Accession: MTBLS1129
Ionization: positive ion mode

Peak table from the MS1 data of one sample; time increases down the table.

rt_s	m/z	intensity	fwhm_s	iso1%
319	298.273	1.6e4	3	20
319	320.253	8.4e3	3	24
320	324.235	1.6e4	2	22
320	165.044	4.5e3	3	-
321	168.024	4.2e3	244	-
322	583.257	5.5e3	3	34
324	239.969	7.2e3	4	-
324	358.297	7.9e3	2	-
324	147.035	4.6e3	104	-
324	229.142	4.1e3	3	-
325	415.210	7.7e3	3	24
325	272.936	7.4e3	5	-
325	438.193	5.0e3	3	23
325	461.272	4.2e3	2	-
325	437.192	2.2e4	3	21
325	453.166	6.5e3	4	25
325	414.321	5.9e3	3	25
326	429.369	2.1e4	3	25
326	268.264	1.5e4	2	-
327	346.197	1.6e4	3	17
327	459.465	3.2e4	3	4
327	238.112	2.8e4	3	-
327	325.138	8.3e3	3	-
327	159.075	8.2e3	3	-
327	307.129	7.3e3	3	-
327	482.322	6.2e3	3	28
327	230.122	5.2e3	3	-
327	521.218	4.3e3	3	36
328	231.907	6.0e3	3	-
328	126.994	4.7e3	3	-
329	288.197	6.6e3	2	17
329	370.294	2.7e4	3	21
329	337.234	4.9e3	6	-
330	468.308	1.0e4	3	24
330	293.208	5.0e3	6	-
330	627.533	4.6e3	50	-
330	457.233	8.9e3	3	24
331	88.952	1.8e4	2	-
331	316.055	1.2e4	2	-
331	280.095	6.9e3	2	-
331	192.941	5.5e3	1	-
331	77.038	5.4e3	1	-
331	273.955	4.2e3	3	-
331	100.112	4.2e3	3	-
331	272.933	8.1e3	8	-
331	288.253	2.6e4	3	-
331	539.208	1.2e4	3	26
331	239.966	8.0e3	41	-
332	318.299	1.9e4	3	20
332	73.532	4.3e3	126	-
333	531.265	6.3e3	3	36
333	272.200	1.5e4	3	19
333	256.168	4.1e3	3	-
333	459.378	6.6e3	3	30
333	139.017	5.3e3	49	-
334	231.907	6.1e3	6	-
334	288.200	8.4e3	2	-
334	231.904	6.0e3	4	-
335	215.092	5.3e3	69	-
335	627.533	5.1e3	44	-
335	440.334	5.5e3	3	-
335	455.385	9.3e3	3	29
335	236.999	5.4e3	18	-
336	255.942	1.1e4	4	-
336	426.261	1.1e4	3	28
336	346.310	5.5e3	3	-
336	126.990	4.6e3	9	-
337	282.277	1.5e4	3	19
337	382.316	1.3e4	3	-
337	175.133	6.8e3	3	-
337	282.281	1.3e4	3	22
338	104.106	2.7e4	3	6
338	253.633	2.6e4	3	23
338	295.608	4.3e3	3	-
338	490.290	1.1e4	3	24
338	396.310	8.2e3	3	25
338	552.260	6.0e3	3	31
338	262.637	4.9e3	3	-
338	255.945	1.0e4	3	-
339	263.201	2.0e4	2	-
340	452.274	1.0e4	3	19
340	311.256	7.0e3	3	20
340	350.254	4.8e3	6	29
341	518.323	1.1e4	3	27
341	266.638	8.3e3	3	-
341	228.270	3.0e4	3	-
341	494.322	2.7e4	3	24
341	272.933	7.6e3	18	-
341	542.322	7.6e3	3	27
341	229.269	4.7e3	3	-
342	126.990	4.5e3	11	-
343	266.284	2.2e4	3	18
343	264.268	1.6e4	3	-
343	384.241	5.9e3	3	-
343	252.269	2.1e4	3	18
343	282.583	1.7e4	2	-
343	255.945	9.7e3	4	-
343	306.296	4.1e3	3	23
344	149.059	8.2e3	3	-
346	231.910	5.2e3	3	-
346	393.261	4.8e3	3	30
346	490.222	1.2e4	4	-
346	410.264	9.8e3	3	24
347	447.182	1.9e4	3	18
347	245.615	1.8e4	3	-
347	474.258	1.6e4	3	-
347	434.265	1.2e4	3	-
347	374.317	1.1e4	3	28
347	311.259	1.1e4	3	20
347	246.122	8.6e3	4	-
347	475.269	6.6e3	3	-
347	242.285	1.7e4	3	18
348	284.295	5.7e3	3	-
348	494.552	1.5e4	3	-
348	267.648	4.6e3	3	-
348	578.276	1.5e4	3	28
348	308.616	8.5e3	4	40
348	258.653	7.1e3	4	-
348	275.644	5.3e3	4	26
348	595.266	4.8e3	4	34
349	231.907	5.2e3	9	-
349	304.299	1.7e4	3	19
349	258.278	1.1e4	3	-
350	255.945	9.2e3	3	-
350	255.193	1.7e4	3	-
350	482.324	8.8e3	3	24
351	322.292	4.4e3	3	24
351	277.236	5.9e3	3	-
351	231.904	5.6e3	2	-
351	255.942	9.2e3	3	-
351	256.299	5.3e3	4	23
352	343.245	2.0e4	3	16
352	511.156	1.5e4	3	27
352	321.261	1.2e4	3	-
352	527.132	9.3e3	3	25
352	284.295	1.4e4	3	19
353	337.273	1.3e4	3	24
353	415.353	1.1e4	3	22
353	255.945	9.2e3	13	-
353	258.623	4.3e3	3	-
353	478.294	2.8e4	3	23
353	473.198	4.6e3	3	-
353	126.990	4.2e3	5	-
354	502.293	2.0e4	3	24
354	361.272	1.1e4	5	-
354	568.335	1.1e4	3	26
354	391.244	4.3e3	6	-
354	543.320	4.2e3	3	-
355	279.647	3.2e4	3	-
355	542.320	1.6e4	3	28
355	604.293	6.4e3	3	32
355	321.622	4.1e3	3	44
355	236.999	4.4e3	2	-
356	442.352	2.6e4	3	26
356	291.646	1.3e4	3	35
356	291.196	4.4e3	4	-
356	291.191	4.3e3	4	-
356	399.769	4.1e3	41	-
356	440.275	7.3e3	3	29
357	272.933	6.3e3	14	-
357	260.638	2.0e4	4	-
357	144.982	5.5e3	89	-
357	566.274	4.6e3	2	-
358	503.185	4.9e3	3	28
358	337.103	4.8e3	17	-
359	504.303	1.2e4	5	23
359	236.999	4.7e3	3	-
359	303.648	2.7e4	3	32
359	246.125	1.2e4	8	-
359	350.315	5.5e3	3	-
359	579.292	5.3e3	5	-
360	590.321	2.4e4	3	30
360	258.623	3.0e4	3	25
360	516.241	2.4e4	3	23
360	337.273	2.2e4	3	22
360	478.514	1.9e4	3	-
360	460.280	1.8e4	3	22
360	455.185	1.2e4	4	22
360	457.399	1.0e4	3	28
360	497.199	7.8e3	3	-
360	524.273	6.5e3	3	-
360	250.634	5.0e3	3	-
360	457.223	4.7e3	3	-
360	349.105	4.4e3	3	-
360	782.565	4.3e3	5	47
360	540.239	4.2e3	3	-
360	659.248	1.8e4	6	24
360	518.289	1.0e4	2	52
360	361.272	1.0e4	5	28
360	349.101	4.8e3	6	-
361	188.918	1.3e4	1	-
361	316.056	1.3e4	1	-
361	318.878	1.2e4	2	-
361	231.908	8.5e3	5	-
361	319.193	6.3e3	4	-
361	273.955	5.5e3	2	-
361	77.037	4.5e3	2	-
361	603.293	3.3e4	5	-
361	330.127	2.0e4	5	36
361	643.278	1.7e4	5	29
361	279.092	1.1e4	33	-
361	507.242	4.2e3	3	-
361	520.752	3.1e4	2	12
361	321.624	2.4e4	3	-
361	539.316	2.0e4	2	57
361	558.294	1.9e4	3	21
361	459.354	1.9e4	3	-
361	483.247	1.7e4	3	-
361	627.296	1.5e4	3	-
361	542.558	1.3e4	2	-
361	520.872	1.2e4	2	-
361	544.576	1.0e4	2	-
361	283.657	6.8e3	3	45
361	588.310	5.6e3	3	36
361	333.623	5.5e3	3	-
361	589.794	5.2e3	3	27
361	327.076	4.6e3	3	-
362	271.660	2.7e4	2	38
362	621.287	2.0e4	3	23
362	628.292	1.2e4	3	32
362	551.310	1.1e4	2	55
362	313.634	9.2e3	4	44
362	322.131	8.6e3	4	32
362	505.794	4.6e3	4	56
362	292.653	4.9e3	4	24
363	436.285	3.1e4	5	22
364	369.351	1.1e4	63	-
365	330.335	1.2e4	2	22
365	255.942	8.4e3	6	-
365	61.008	7.2e3	128	-
365	236.999	5.0e3	9	-
365	386.325	7.7e3	3	26
366	214.915	3.0e4	5	-
366	81.520	2.3e4	121	-
366	448.342	1.4e4	3	25
366	184.002	9.6e3	8	-
366	616.344	8.5e3	4	30
366	126.989	4.1e3	13	-
366	231.904	4.4e3	4	-
366	466.292	2.6e4	3	20
366	280.146	4.4e3	2	-
367	237.002	4.6e3	3	-
367	332.329	7.9e3	3	-
367	235.169	1.8e4	3	-
368	376.331	7.3e3	3	22
368	231.907	4.6e3	3	-
368	273.646	1.0e4	3	27
368	528.309	8.5e3	3	27
369	246.623	2.7e4	3	22
369	286.310	8.2e3	2	19
369	530.319	6.4e3	4	31
369	492.242	1.6e4	3	20
369	449.197	1.1e4	3	24
369	286.307	8.1e3	3	19
369	506.359	7.8e3	4	-
369	279.233	2.8e4	4	-
369	570.353	2.3e4	3	29
369	476.275	2.1e4	3	22
369	546.352	7.4e3	3	-
369	304.654	7.0e3	3	39
370	546.359	6.5e3	3	-
370	494.293	7.5e3	3	45
370	250.627	5.3e3	3	29
370	592.331	4.5e3	2	39
370	301.634	9.1e3	3	42
370	457.203	8.8e3	3	25
370	295.192	6.1e3	3	-
370	484.281	5.7e3	3	-
370	184.072	3.1e4	3	-
370	309.623	2.1e4	3	33
370	534.294	1.9e4	3	23
370	496.743	1.7e4	2	-
370	603.297	1.7e4	3	-
370	240.099	1.6e4	3	9
370	515.312	1.5e4	3	55
370	597.281	1.3e4	3	30
370	276.654	1.3e4	3	-
370	518.555	1.0e4	2	-
370	280.170	7.6e3	2	44
370	564.313	6.6e3	3	34
370	493.787	5.0e3	3	-
370	496.859	4.5e3	2	-
370	269.163	4.3e3	3	-
370	500.248	4.2e3	3	-
371	336.219	1.0e4	3	-
371	459.250	9.8e3	3	27
371	426.347	4.5e3	3	33
372	239.962	5.5e3	4	26
373	332.332	2.2e4	3	24
373	475.278	1.5e4	25	-
373	125.083	4.5e3	20	-
373	169.025	5.1e3	27	-
373	259.631	4.1e3	3	-
374	491.243	2.0e4	24	-
374	246.125	1.6e4	16	-
374	272.933	5.6e3	6	-
374	231.904	4.2e3	8	-
374	255.131	4.1e3	8	-
374	184.001	8.6e3	4	-
374	255.945	7.8e3	2	-
374	225.911	4.5e3	15	-
374	124.086	3.1e4	74	-
374	359.183	6.7e3	2	30
374	285.221	6.5e3	4	-
374	337.274	4.4e3	4	27
375	504.307	2.0e4	3	24
375	796.538	1.0e4	3	37
375	359.189	6.2e3	3	-
375	236.999	4.2e3	12	-
375	340.657	7.5e3	4	-
375	327.231	6.0e3	3	-
375	642.360	2.4e4	4	27
375	292.654	1.9e4	3	-
376	757.468	1.2e4	3	41
376	291.252	2.2e4	3	20
376	336.309	1.6e4	3	-
376	782.565	1.2e4	3	42
376	319.653	7.4e3	3	36
376	725.556	7.1e3	2	38
376	560.223	6.5e3	2	-
376	255.628	2.8e4	3	24
376	538.245	1.7e4	3	30
376	247.633	1.0e4	3	-
376	288.600	9.3e3	3	-
376	555.235	8.9e3	3	22
376	265.596	8.8e3	2	-
376	151.095	6.9e3	3	-
376	467.212	5.8e3	3	-
376	365.132	4.9e3	3	-
376	329.208	4.8e3	3	-
376	380.334	4.4e3	3	-
376	375.202	4.2e3	3	-
377	454.788	2.4e4	2	29
377	335.278	2.4e4	3	-
377	490.221	1.8e4	3	-
377	492.740	9.4e3	3	-
377	510.214	8.6e3	3	-
377	484.254	7.4e3	2	63
377	436.496	7.0e3	2	-
377	467.207	5.3e3	3	-
377	718.883	5.3e3	2	66
377	476.498	4.3e3	2	-
377	945.524	3.0e4	3	43
377	603.298	2.1e4	2	22
377	282.277	1.9e4	3	-
377	433.232	1.6e4	3	23
377	259.147	1.4e4	4	-
377	472.215	1.2e4	3	-
377	760.582	1.0e4	71	46
377	907.575	8.3e3	3	-
377	474.261	8.3e3	3	-
377	465.276	7.8e3	3	62
377	393.242	6.6e3	3	-
377	450.361	6.5e3	3	-
377	929.548	5.2e3	3	66
377	691.463	4.1e3	3	-
377	713.443	3.0e4	3	35
377	314.276	2.4e4	2	12
377	739.905	1.0e4	2	74
377	431.186	7.0e3	3	-
377	342.511	4.8e3	3	55
378	513.262	2.7e4	3	39
378	472.769	1.4e4	3	-
378	505.275	1.1e4	3	48
378	463.763	9.1e3	3	38
378	494.517	6.2e3	2	-
378	474.749	5.7e3	3	-
378	988.073	4.6e3	2	-
378	482.735	1.2e4	4	42
378	993.122	1.1e4	3	41
378	971.588	1.1e4	2	57
378	752.942	1.1e4	3	43
378	647.434	7.4e3	4	-
378	792.421	6.3e3	3	-
378	760.926	5.5e3	3	82
378	792.934	4.8e3	3	-
378	486.297	3.0e4	3	61
378	685.390	4.8e3	4	-
378	297.646	4.1e3	3	-
379	503.286	1.4e4	4	-
379	374.190	1.2e4	4	40
379	991.989	1.2e4	2	-
379	351.202	1.1e4	3	-
379	148.532	6.8e3	4	-
379	159.946	6.2e3	5	-
379	136.930	5.5e3	5	-
379	771.965	5.3e3	2	62
379	270.144	5.2e3	4	-
379	499.206	3.0e4	2	-
379	524.301	3.0e4	3	36
379	267.943	2.7e4	3	-
379	444.367	2.3e4	3	25
379	515.545	2.3e4	2	-
379	754.987	2.3e4	3	99
379	269.647	2.1e4	4	-
379	500.846	1.8e4	2	-
379	289.177	1.7e4	4	-
379	258.640	1.6e4	4	-
379	525.299	1.4e4	3	36
379	517.312	9.4e3	3	40
